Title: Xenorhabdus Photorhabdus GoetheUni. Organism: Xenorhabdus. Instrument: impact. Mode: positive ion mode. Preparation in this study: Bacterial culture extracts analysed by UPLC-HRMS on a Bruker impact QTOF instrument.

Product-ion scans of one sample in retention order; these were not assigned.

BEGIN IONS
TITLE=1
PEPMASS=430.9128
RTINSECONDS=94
99.1137 88
114.0880 106
135.0783 96
143.0016 120
149.0222 999
150.9993 84
157.0835 118
164.1093 82
191.9725 159
231.0499 86
237.1582 177
244.1318 138
248.9519 88
296.9962 98
299.1182 104
317.9416 98
346.1775 100
376.2195 108
END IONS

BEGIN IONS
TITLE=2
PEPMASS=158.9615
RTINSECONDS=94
95.0846 207
96.9354 308
97.0381 132
98.9852 141
105.0464 128
113.9626 224
115.0510 511
116.9722 211
117.0563 374
124.9665 145
130.0627 999
131.0650 167
141.0647 128
142.0661 202
144.0806 792
145.0854 163
155.0631 132
155.1170 163
END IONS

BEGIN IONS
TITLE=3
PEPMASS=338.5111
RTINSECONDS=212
99.0884 41
102.0531 38
110.0695 999
111.0710 42
116.0686 69
120.0805 122
123.0540 44
129.0668 40
129.1010 311
130.0851 101
147.1123 63
168.1118 60
217.1339 77
226.1290 53
233.1293 51
240.1284 44
244.1647 117
266.1613 66
END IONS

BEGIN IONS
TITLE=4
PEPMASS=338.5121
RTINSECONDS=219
96.0794 56
104.0507 65
110.0693 999
111.0725 79
120.0792 166
129.1011 193
130.0844 213
136.0734 49
147.1118 166
167.1174 44
184.1078 70
217.1324 88
220.0878 62
226.1559 49
240.1274 74
244.1649 327
249.1290 55
266.1599 107
END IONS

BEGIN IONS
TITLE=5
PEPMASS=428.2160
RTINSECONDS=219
101.0691 69
199.1070 59
217.1171 268
269.1061 103
296.1601 93
314.1700 277
314.8300 96
315.1701 74
324.6562 89
356.1797 145
366.1742 66
380.1707 583
380.6723 179
381.1702 113
422.2132 999
422.8788 342
423.2153 118
428.2171 122
END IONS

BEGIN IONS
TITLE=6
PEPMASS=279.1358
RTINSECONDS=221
103.0195 228
110.0696 162
115.0522 77
120.0795 75
129.1015 65
130.0851 129
144.0999 101
191.0853 464
192.0926 801
193.0969 96
202.0769 170
203.0849 272
204.0919 154
205.0999 173
219.0812 78
220.0877 999
221.0920 122
235.1125 106
END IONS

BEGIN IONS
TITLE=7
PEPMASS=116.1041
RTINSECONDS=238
98.0910 53
105.0435 132
105.8846 53
116.1055 999
END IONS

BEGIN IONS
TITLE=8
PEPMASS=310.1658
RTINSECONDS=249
101.1057 28
104.0509 853
105.0534 34
106.0463 40
120.0793 168
129.1006 175
130.0844 115
147.1112 323
199.1145 33
201.1226 66
217.1333 247
226.1550 105
244.1651 999
245.1273 104
245.1497 111
245.1667 103
251.1211 37
286.1644 68
END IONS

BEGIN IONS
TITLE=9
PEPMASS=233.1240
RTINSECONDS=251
110.0690 228
114.0906 126
115.0500 133
116.0511 199
120.0795 178
125.0709 133
127.0846 108
130.0498 110
130.0641 196
144.0437 999
144.0807 119
155.1165 167
168.0423 164
181.0975 153
183.1131 277
186.0539 891
187.0565 158
214.0569 137
END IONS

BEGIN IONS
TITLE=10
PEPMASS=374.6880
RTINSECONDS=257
102.0530 243
104.0510 264
110.0691 59
120.0789 215
122.0583 73
129.1006 286
130.0846 147
140.0685 110
147.1120 460
167.0815 999
168.0849 64
185.0924 545
217.1322 330
226.1553 104
233.0952 265
244.1650 996
245.1288 99
245.1695 143
END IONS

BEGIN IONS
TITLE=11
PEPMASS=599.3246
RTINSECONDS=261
116.0691 43
141.0999 78
152.0806 45
153.0996 35
181.0967 66
183.1245 76
183.1488 63
211.1425 40
217.1188 105
223.1181 57
268.1665 52
312.1907 115
314.1713 55
320.1705 70
427.2544 71
439.2461 131
482.2953 39
599.3295 999
END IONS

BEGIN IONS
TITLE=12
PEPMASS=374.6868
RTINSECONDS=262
102.0526 93
104.0512 115
129.1007 99
130.0849 54
147.1114 141
167.0812 666
168.0845 70
185.0917 335
215.0841 112
217.1331 215
226.1535 92
233.0948 347
244.1649 999
245.1286 119
245.1479 127
245.1657 124
261.0914 54
340.1315 54
END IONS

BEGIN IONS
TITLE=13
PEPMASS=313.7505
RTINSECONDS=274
114.0896 999
115.0933 52
142.0850 909
143.0883 65
150.1284 59
171.1487 88
185.1646 208
188.1753 304
189.1771 33
196.1327 112
199.1803 26
213.1590 463
214.1628 70
220.1668 71
227.1748 88
301.2584 113
305.2375 25
313.7517 177
END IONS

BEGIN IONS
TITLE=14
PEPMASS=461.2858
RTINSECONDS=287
110.0693 999
114.0903 254
120.0794 274
129.1002 230
136.0757 156
142.0860 160
169.1333 142
183.1481 144
223.1546 364
227.1759 235
244.1280 137
251.1492 390
252.1547 132
320.7616 322
321.2589 168
409.2944 134
427.3019 284
461.2849 174
END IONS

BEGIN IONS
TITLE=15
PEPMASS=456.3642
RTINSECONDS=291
99.0897 389
100.0736 87
114.0893 33
128.1056 141
141.1124 79
142.0958 102
156.1012 64
167.1528 36
195.1479 50
212.1751 109
237.1709 62
255.1822 41
269.1855 54
367.2689 166
409.2910 505
410.2938 89
427.3019 999
428.3055 210
END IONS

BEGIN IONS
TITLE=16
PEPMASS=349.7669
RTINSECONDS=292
102.0897 97
114.0897 999
115.0931 65
120.0796 61
142.0848 978
143.0886 76
158.0902 65
199.1797 358
201.1590 74
227.1749 583
228.1776 66
229.1655 321
246.1915 256
340.2590 693
341.2618 132
342.2486 119
343.2805 124
349.7675 288
END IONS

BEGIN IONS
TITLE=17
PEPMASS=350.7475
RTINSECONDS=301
100.1096 63
102.0895 999
103.0924 62
114.0897 455
115.0932 53
142.0850 468
201.1591 62
215.1750 443
216.1782 61
227.1753 114
229.1542 53
230.1966 75
243.1701 135
326.2542 72
340.2607 61
342.2383 81
343.2811 571
344.2848 100
END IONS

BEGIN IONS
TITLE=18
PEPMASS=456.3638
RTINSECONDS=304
114.0896 417
120.0790 93
142.0852 592
143.0878 48
185.1643 29
199.1767 30
209.1258 29
213.1660 43
215.1372 39
227.1761 83
230.1943 47
326.2547 40
340.2577 48
341.7698 33
343.2815 239
344.2848 39
441.3200 39
456.3642 999
END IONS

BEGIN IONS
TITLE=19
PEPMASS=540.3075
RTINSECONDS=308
155.1165 28
183.1120 35
200.1390 519
201.1420 56
215.1384 999
216.1417 122
228.1339 251
229.1365 31
308.1957 56
316.1860 114
325.1874 28
409.2420 33
417.7386 132
418.2394 48
426.7441 74
427.2483 26
537.3029 46
540.3090 34
END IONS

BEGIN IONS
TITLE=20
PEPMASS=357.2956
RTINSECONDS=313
100.1102 125
102.0894 125
114.0898 999
115.0929 60
120.0792 88
128.1052 64
142.0851 428
213.1698 48
215.1752 38
217.1366 61
230.1968 59
233.1644 61
245.1313 44
261.1594 104
326.2541 36
343.2807 252
344.2834 53
357.2968 123
END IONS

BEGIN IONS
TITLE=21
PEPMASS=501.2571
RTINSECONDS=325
116.0689 751
136.0744 200
173.1275 110
201.1221 55
213.0865 123
213.1233 83
215.1382 175
229.1543 81
230.1131 999
231.1152 119
233.1276 74
261.1234 92
337.2229 77
358.1339 57
365.2172 82
376.1851 70
400.7179 72
453.2456 55
END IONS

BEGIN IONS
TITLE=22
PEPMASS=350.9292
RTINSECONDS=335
100.1101 999
114.0898 161
116.0693 26
128.1056 137
131.1277 24
142.0851 228
156.1007 199
199.1802 232
213.1962 79
227.1755 319
230.1962 30
241.1907 143
244.2131 101
340.2600 342
343.2809 161
348.7792 48
349.2802 24
350.9302 29
END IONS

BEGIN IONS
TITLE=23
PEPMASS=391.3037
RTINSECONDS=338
114.0897 384
116.0691 78
142.0853 437
185.1642 135
199.1801 331
200.1832 42
213.1633 182
227.1751 493
228.1777 58
230.1973 63
278.2199 101
312.2350 53
326.2437 190
329.2654 205
340.2587 999
341.2620 162
343.2808 100
391.3047 370
END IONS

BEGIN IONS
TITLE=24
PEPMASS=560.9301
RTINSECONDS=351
116.0700 32
129.1005 71
213.1235 21
229.1554 20
230.1134 229
231.1162 27
244.1285 28
245.1164 24
257.1960 27
263.1384 44
289.1542 42
324.2879 35
360.1920 36
365.2188 34
374.2880 21
385.2917 47
399.2021 24
560.9307 999
END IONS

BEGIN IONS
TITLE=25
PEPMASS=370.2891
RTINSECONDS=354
97.0994 11
129.1009 83
130.1040 6
257.1966 33
289.2162 12
294.2787 9
294.8920 48
295.2259 23
297.8769 6
312.2891 16
321.2452 7
358.9447 24
359.2793 6
364.2861 193
364.9529 56
365.2870 15
368.2699 9
370.2898 999
END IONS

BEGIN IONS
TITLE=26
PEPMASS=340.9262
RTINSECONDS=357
120.0790 999
121.0827 351
126.0540 113
129.1015 191
132.1005 524
139.0846 215
148.0744 341
165.1020 144
171.1490 219
172.1518 132
183.1310 164
195.1126 140
199.1436 180
217.1324 119
227.1747 100
271.9258 106
333.8527 276
334.3528 103
END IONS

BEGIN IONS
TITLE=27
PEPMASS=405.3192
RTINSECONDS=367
100.1101 999
114.0898 363
128.1052 115
142.0848 485
156.1007 154
199.1800 177
213.1961 85
227.1751 275
230.1972 64
241.1904 153
292.2361 58
340.2588 489
341.2616 82
343.2810 177
354.2741 423
355.2768 92
357.2962 84
405.3195 495
END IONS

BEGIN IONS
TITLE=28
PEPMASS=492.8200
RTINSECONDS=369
116.0689 999
117.0711 99
136.0743 68
183.1482 100
211.1441 78
235.1440 58
260.1831 133
316.2249 305
316.7258 77
326.2079 59
330.2211 224
330.7252 65
365.2179 72
370.2345 67
421.2943 77
435.2876 146
435.7914 142
492.8212 487
END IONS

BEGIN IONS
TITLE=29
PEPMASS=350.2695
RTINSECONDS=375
95.0834 217
116.0688 230
129.1016 559
142.0854 166
151.0848 185
257.1960 272
268.9416 144
281.7249 324
281.9746 198
289.2160 144
294.8919 552
295.2266 197
336.2538 254
340.2615 160
340.9266 186
346.2625 218
347.1859 133
350.2714 999
END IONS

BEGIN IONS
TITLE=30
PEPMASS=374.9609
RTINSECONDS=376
129.1009 67
130.1043 7
257.1967 30
289.2163 7
290.2198 7
294.8915 38
295.2255 19
326.3036 12
354.9436 11
363.2833 23
368.2847 16
368.9579 151
369.2906 105
369.7718 9
369.9578 15
370.9579 16
372.9584 9
374.9615 999
END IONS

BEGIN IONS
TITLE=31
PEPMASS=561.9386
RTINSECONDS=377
116.0685 65
129.1007 72
227.1024 20
229.1534 39
230.1134 21
257.1973 26
281.0992 18
281.1828 15
344.1807 24
385.2937 27
401.7297 16
441.8325 16
459.2663 16
552.4268 32
552.9326 16
554.9324 28
555.4313 37
561.9387 999
END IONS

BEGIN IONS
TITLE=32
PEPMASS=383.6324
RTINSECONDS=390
95.0832 145
97.0992 107
109.0991 105
129.1007 876
257.1966 312
294.8921 301
295.2265 207
352.3218 146
358.9420 144
359.2751 106
364.9456 189
365.2788 114
374.2829 150
376.7787 398
377.2793 148
377.9619 999
378.2956 386
379.9571 112
END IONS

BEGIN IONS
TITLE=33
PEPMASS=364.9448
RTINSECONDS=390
95.0834 103
109.1001 110
116.0692 392
123.1153 108
129.1008 580
130.0476 106
130.0847 97
154.0846 131
257.1935 261
281.2206 186
291.1802 156
294.8906 169
340.2588 119
358.9436 151
359.2752 339
360.9429 99
363.2758 135
364.9458 999
END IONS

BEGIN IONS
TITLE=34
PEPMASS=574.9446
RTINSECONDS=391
116.0691 83
129.1003 84
157.0813 28
169.1322 31
197.1277 26
213.1223 35
230.1126 41
239.2090 34
267.2078 50
312.1902 96
352.3217 37
385.2934 64
463.3314 30
464.3294 24
560.9337 30
565.9426 24
566.4420 27
574.9471 999
END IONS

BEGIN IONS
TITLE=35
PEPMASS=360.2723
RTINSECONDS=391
116.0689 156
129.1014 470
132.1017 101
154.0861 105
199.1806 999
200.1820 102
227.1745 618
228.1787 155
244.1289 140
245.1307 86
245.1865 254
253.2262 167
257.1967 123
281.2216 242
340.2582 110
354.9413 107
358.2701 191
360.2732 568
END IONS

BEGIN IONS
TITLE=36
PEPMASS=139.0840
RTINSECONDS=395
96.0413 379
97.0384 68
98.9540 68
99.9345 84
109.0080 29
110.0582 999
112.0711 162
112.0852 55
113.0881 76
115.0545 92
118.9638 84
122.0558 131
123.0631 102
126.9611 26
127.0988 37
136.0597 149
137.0739 81
139.0857 442
END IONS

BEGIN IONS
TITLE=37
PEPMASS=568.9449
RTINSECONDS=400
116.0688 106
129.1006 116
211.1431 47
229.1538 35
257.1969 39
286.1434 57
385.2957 62
441.8416 122
442.3445 87
558.9212 31
560.9323 58
561.4218 32
561.9361 28
565.9213 60
566.4254 30
566.9252 46
567.4276 47
568.9461 999
END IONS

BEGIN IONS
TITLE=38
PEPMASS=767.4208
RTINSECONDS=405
114.0887 334
116.0700 399
147.0742 392
169.1329 389
213.1216 515
229.1540 812
230.1135 620
245.1313 348
326.2097 269
340.2583 314
342.1825 314
344.1825 696
473.2784 638
508.2706 440
554.9330 307
583.3227 385
764.4279 999
765.4277 327
END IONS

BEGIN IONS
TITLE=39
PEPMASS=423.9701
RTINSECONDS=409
116.0689 411
129.1004 447
374.2908 241
378.9603 518
379.2950 363
382.9578 205
383.2946 235
386.9497 442
387.2819 283
411.3457 240
416.3114 425
417.9676 231
418.3030 221
419.3019 361
419.9709 322
420.3099 336
421.3033 210
423.9723 999
END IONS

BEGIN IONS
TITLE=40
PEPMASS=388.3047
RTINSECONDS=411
95.0837 17
129.1009 74
257.1967 33
294.8913 37
295.2259 15
358.9414 13
374.2890 20
374.9613 11
376.7787 32
377.2813 13
382.3011 99
382.9669 51
383.3017 11
384.2907 11
385.2917 199
385.7934 95
386.2951 29
388.3053 999
END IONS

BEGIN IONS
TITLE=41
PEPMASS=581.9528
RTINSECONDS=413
116.0690 89
120.0796 22
129.1012 71
133.0835 25
213.1248 56
215.1384 21
230.1136 47
257.1970 25
267.1320 39
301.1515 443
302.1551 85
303.0990 36
304.1534 24
366.3361 26
385.2926 50
425.3109 44
493.1315 28
581.9554 999
END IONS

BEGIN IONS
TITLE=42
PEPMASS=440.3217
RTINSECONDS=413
116.0691 122
122.0592 106
129.1014 229
139.0849 81
154.0850 999
155.0883 101
171.1124 665
172.1131 90
374.2890 115
374.9623 109
375.2964 120
382.9590 71
388.3046 81
398.2842 74
423.9713 89
429.9798 119
436.3056 70
440.3226 386
END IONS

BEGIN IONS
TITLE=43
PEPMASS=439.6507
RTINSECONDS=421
116.0690 65
122.0580 100
129.1007 143
139.0849 57
154.0851 999
155.0879 66
171.1125 667
172.1148 49
324.2873 51
370.2909 80
374.2903 270
374.9591 180
375.2971 138
385.2936 66
398.2816 88
428.9755 51
435.9840 55
439.6532 237
END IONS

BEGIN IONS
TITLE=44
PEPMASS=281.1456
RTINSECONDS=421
95.0837 97
115.0528 178
129.1012 455
155.0593 85
181.0961 128
191.0854 503
192.0928 999
193.0982 138
195.1499 83
201.0468 84
202.0777 133
203.0838 315
204.0931 149
205.1001 202
219.0791 99
220.0875 752
221.0924 188
257.1969 95
END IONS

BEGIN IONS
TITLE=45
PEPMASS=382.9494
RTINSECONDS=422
116.0702 262
120.0797 164
129.1019 730
151.0843 157
154.0854 140
244.1309 157
257.1950 239
370.3100 149
374.9595 153
375.7726 138
376.9427 257
377.2811 200
378.2885 154
378.8179 197
378.9533 233
379.3012 226
381.2853 144
382.9505 999
END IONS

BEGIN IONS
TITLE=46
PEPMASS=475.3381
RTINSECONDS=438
116.0689 146
133.0851 92
139.0858 67
154.0856 137
171.1149 74
374.2921 70
426.3080 66
456.2526 64
465.3326 104
469.3358 174
469.6723 138
471.3369 253
471.6711 267
472.0085 157
472.3164 80
472.3428 87
473.3258 68
475.3388 999
END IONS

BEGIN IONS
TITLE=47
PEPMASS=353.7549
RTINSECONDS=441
95.0833 91
129.0681 381
129.1005 727
151.0856 152
154.0853 136
157.0640 999
158.0680 131
174.0911 480
257.1964 218
304.1529 195
309.2165 91
344.7509 108
346.9114 172
347.2471 154
349.2521 232
349.7610 148
350.2648 118
353.7557 104
END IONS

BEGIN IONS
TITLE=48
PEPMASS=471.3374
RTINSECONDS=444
116.0689 44
129.0681 31
129.1007 42
154.0850 49
157.0643 53
324.2881 38
370.2884 39
374.2896 52
426.3095 31
463.3189 46
464.6631 33
464.9948 36
465.3348 79
465.6656 83
466.0029 68
469.3336 124
469.6693 84
471.3391 999
END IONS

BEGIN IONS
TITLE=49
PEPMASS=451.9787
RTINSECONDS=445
116.0690 443
129.1017 265
139.0844 146
148.0739 216
151.0852 868
154.0843 999
171.1129 665
257.1982 188
340.2578 153
372.3220 603
372.8262 153
374.9602 156
438.3190 161
443.3152 161
448.3205 140
448.9874 213
449.3253 300
449.9862 166
END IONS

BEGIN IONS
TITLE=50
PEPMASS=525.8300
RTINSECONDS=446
116.0686 488
129.1008 135
154.0858 151
171.1117 118
185.1649 211
187.1070 140
213.1601 176
309.1796 714
310.1843 147
329.1809 178
330.1858 134
408.2481 409
440.7965 129
469.2926 130
469.7928 124
511.8357 241
512.3344 159
525.8315 999
END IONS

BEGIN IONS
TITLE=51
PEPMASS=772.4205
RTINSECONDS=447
130.0642 384
159.0916 410
175.0866 340
201.1230 291
245.1853 491
286.1178 283
296.1245 308
328.1284 453
385.1859 371
411.1664 251
413.1816 999
414.1838 354
429.1793 279
431.1935 390
512.2490 844
530.2605 357
629.3668 397
772.4236 302
END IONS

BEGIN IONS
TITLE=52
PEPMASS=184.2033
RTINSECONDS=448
97.9676 999
99.9357 231
100.9673 264
101.9477 298
107.0838 327
115.0530 322
116.9684 355
117.0564 254
117.9761 221
118.0423 235
126.9635 254
127.9724 240
128.9485 240
129.9703 221
143.0666 250
155.1151 202
165.0690 355
184.2072 509
END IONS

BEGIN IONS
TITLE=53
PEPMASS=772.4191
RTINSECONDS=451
130.0637 134
159.0915 497
245.1855 108
253.0965 89
266.1131 72
270.1231 175
278.1130 219
312.1339 441
313.1371 90
395.1707 979
396.1740 224
413.1814 332
414.1846 74
494.2389 999
495.2423 279
512.2501 473
513.2526 116
625.3335 130
END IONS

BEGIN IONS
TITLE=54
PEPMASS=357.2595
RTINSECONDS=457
95.0834 107
129.0685 423
129.1010 605
154.0843 231
157.0645 999
158.0687 107
174.0909 487
257.1969 284
304.1524 120
309.2166 108
346.9122 173
347.2446 159
348.2549 194
352.7578 515
353.0073 490
353.2591 237
357.2635 145
END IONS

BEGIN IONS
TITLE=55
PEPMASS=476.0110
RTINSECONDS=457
116.0691 35
129.1011 33
154.0847 71
157.0643 52
171.1125 55
304.1543 29
374.9590 31
385.2917 31
426.9792 25
463.3235 31
469.3332 31
469.6690 34
470.0054 94
470.3414 65
470.6768 27
474.0070 38
474.3380 24
476.0107 999
END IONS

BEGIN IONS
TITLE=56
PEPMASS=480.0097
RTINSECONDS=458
129.0692 47
129.1001 53
154.0849 138
157.0645 76
171.1123 67
374.9607 45
470.0045 118
470.3426 129
470.6730 67
474.0088 70
474.3397 75
476.0103 999
476.3442 907
476.6791 665
477.0145 189
477.3517 74
478.3102 40
480.0112 397
END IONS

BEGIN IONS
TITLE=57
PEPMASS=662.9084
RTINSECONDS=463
143.1156 190
154.0848 207
171.1113 191
201.1229 793
215.1386 199
225.1227 830
226.1272 196
243.1335 441
272.1598 223
298.1757 263
314.2063 402
329.1855 161
342.2010 870
343.1982 999
344.1985 187
442.2663 272
455.2862 551
456.2877 204
END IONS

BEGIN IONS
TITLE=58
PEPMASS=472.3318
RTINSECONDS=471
116.0694 227
122.0581 166
129.1013 453
142.0845 195
154.0849 999
157.0641 211
171.1118 653
227.1769 139
324.2884 147
340.2591 599
374.2888 178
377.2827 167
405.6792 169
453.3425 331
465.3348 182
465.9979 186
469.3340 160
470.6658 168
END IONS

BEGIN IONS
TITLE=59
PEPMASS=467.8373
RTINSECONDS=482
114.0896 73
122.0587 337
123.0609 22
129.1007 80
142.0842 65
154.0853 999
155.0880 110
157.0629 22
171.1135 58
196.1336 65
199.1806 92
227.1753 79
269.1869 42
327.2403 34
340.2588 213
341.2616 53
453.3423 103
454.3464 25
END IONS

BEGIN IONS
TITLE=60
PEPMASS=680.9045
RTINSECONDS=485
124.0790 161
133.0847 564
168.1070 143
177.1109 240
187.1080 580
200.1270 167
253.1553 395
271.1642 345
329.1821 420
342.2392 240
370.2337 999
483.3181 534
484.3215 172
545.8253 150
581.3473 235
581.8489 142
596.3996 162
680.9061 812
END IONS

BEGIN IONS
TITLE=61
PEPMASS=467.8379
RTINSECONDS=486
114.0897 54
116.0686 79
122.0586 322
129.1005 209
139.0842 40
151.0836 51
154.0853 999
155.0878 105
157.0634 65
171.1122 59
182.1544 45
196.1327 57
227.1754 75
257.1970 79
340.2593 165
341.2612 43
453.3434 69
454.3414 40
END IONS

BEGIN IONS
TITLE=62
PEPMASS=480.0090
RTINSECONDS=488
122.0585 55
129.1009 71
154.0851 237
157.0645 72
171.1118 125
378.9609 64
470.0076 54
470.3400 116
470.6721 59
474.0083 91
474.3394 104
474.6756 66
476.0101 736
476.3453 652
476.6803 425
477.0117 186
477.3487 112
480.0104 999
END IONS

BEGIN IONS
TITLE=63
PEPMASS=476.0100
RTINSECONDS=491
122.0594 36
133.0848 79
154.0846 285
155.0867 32
171.1127 137
177.1109 36
326.3035 34
374.9604 40
467.3581 37
470.0087 101
470.3410 104
470.6767 45
472.0104 62
472.3391 73
472.6782 43
473.0045 33
473.3466 36
476.0107 999
END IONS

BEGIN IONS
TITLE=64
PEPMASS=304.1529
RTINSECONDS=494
105.0679 22
115.0525 122
128.0609 87
129.0685 999
130.0715 105
132.0798 38
133.0635 229
134.0664 26
157.0638 142
175.0755 39
192.1010 28
END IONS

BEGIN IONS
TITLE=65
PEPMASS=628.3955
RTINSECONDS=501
124.0795 122
133.0846 436
177.1119 161
214.1445 153
232.1289 864
267.1701 662
268.1717 114
285.1797 430
298.1745 130
331.1970 270
356.2533 278
384.2493 999
385.2516 243
444.2816 121
497.3330 607
498.3355 140
545.3279 183
610.4177 125
END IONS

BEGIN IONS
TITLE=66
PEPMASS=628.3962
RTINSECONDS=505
102.0662 214
103.0727 103
109.0732 171
124.0795 409
129.0897 111
131.0871 334
133.0845 999
146.0925 333
147.1007 170
153.1004 164
168.1063 126
175.1147 203
177.1123 399
191.1268 139
221.1384 115
267.1702 115
384.2480 249
497.3330 150
END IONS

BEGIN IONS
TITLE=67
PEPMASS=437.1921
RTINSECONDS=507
95.0832 159
102.0670 140
120.0845 83
122.0620 85
129.1004 633
133.0855 77
136.0754 94
139.0834 78
148.0729 81
149.0220 137
151.0849 81
154.0859 357
227.1776 104
301.1560 121
362.2557 88
408.3092 83
410.2963 76
437.1921 999
END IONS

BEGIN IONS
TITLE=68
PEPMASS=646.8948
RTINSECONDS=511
102.0655 463
109.0731 310
124.0784 192
129.0914 170
131.0868 239
133.0846 999
146.0919 289
147.1004 176
165.0998 122
168.1061 180
175.1152 156
177.1116 536
221.1393 127
225.1242 360
243.1351 178
342.2009 279
384.2482 134
455.2817 124
END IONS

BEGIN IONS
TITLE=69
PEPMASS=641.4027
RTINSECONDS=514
102.0658 305
103.0736 156
109.0734 225
124.0791 274
129.0891 169
131.0872 202
133.0845 999
146.0922 295
147.1005 142
153.1001 214
168.1074 172
175.1146 177
177.1119 470
191.1274 223
221.1381 130
235.1545 138
258.1448 237
384.2496 310
END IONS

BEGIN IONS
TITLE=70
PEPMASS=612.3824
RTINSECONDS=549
102.0654 381
103.0735 193
109.0739 316
116.0821 169
124.0788 392
129.0904 206
131.0872 331
133.0847 999
146.0928 139
147.1003 277
153.1006 276
175.1138 153
177.1116 550
182.1199 143
191.1273 156
253.1548 179
342.2374 150
370.2337 246
END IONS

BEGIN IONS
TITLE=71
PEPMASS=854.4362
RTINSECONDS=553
159.0913 87
160.0953 31
245.1866 38
388.1646 48
389.1699 35
437.1914 48
445.3008 30
489.2130 45
741.3540 92
742.3599 31
750.4185 41
832.4615 38
833.4594 28
849.4909 676
850.4941 441
851.4974 89
852.5021 30
854.4409 999
END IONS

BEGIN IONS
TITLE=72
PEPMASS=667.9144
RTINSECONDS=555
109.0734 159
129.1005 167
133.0841 471
143.1170 271
147.1007 222
177.1122 271
182.1169 218
187.1071 184
196.1334 161
214.1436 232
253.1545 999
271.1652 318
329.1816 150
342.2386 417
370.2328 868
371.2361 162
384.2461 152
483.3182 293
END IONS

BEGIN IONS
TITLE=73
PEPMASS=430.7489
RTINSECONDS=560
120.0793 735
121.0828 75
169.1333 230
190.1223 999
191.1255 113
197.1282 157
199.1435 97
217.1544 271
218.1173 385
296.1962 95
301.1540 927
302.1576 163
302.1854 78
317.6837 74
319.1647 94
331.6811 84
418.2336 77
420.2275 126
END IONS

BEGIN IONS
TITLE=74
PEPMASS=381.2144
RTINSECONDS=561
111.1172 26
122.0579 69
129.0990 85
130.0841 87
144.0643 23
147.1126 47
154.0850 999
155.0879 103
177.1254 23
183.1136 23
190.1231 45
218.1143 40
235.1438 48
237.1608 36
261.9100 26
269.1857 86
301.1581 38
369.7300 25
END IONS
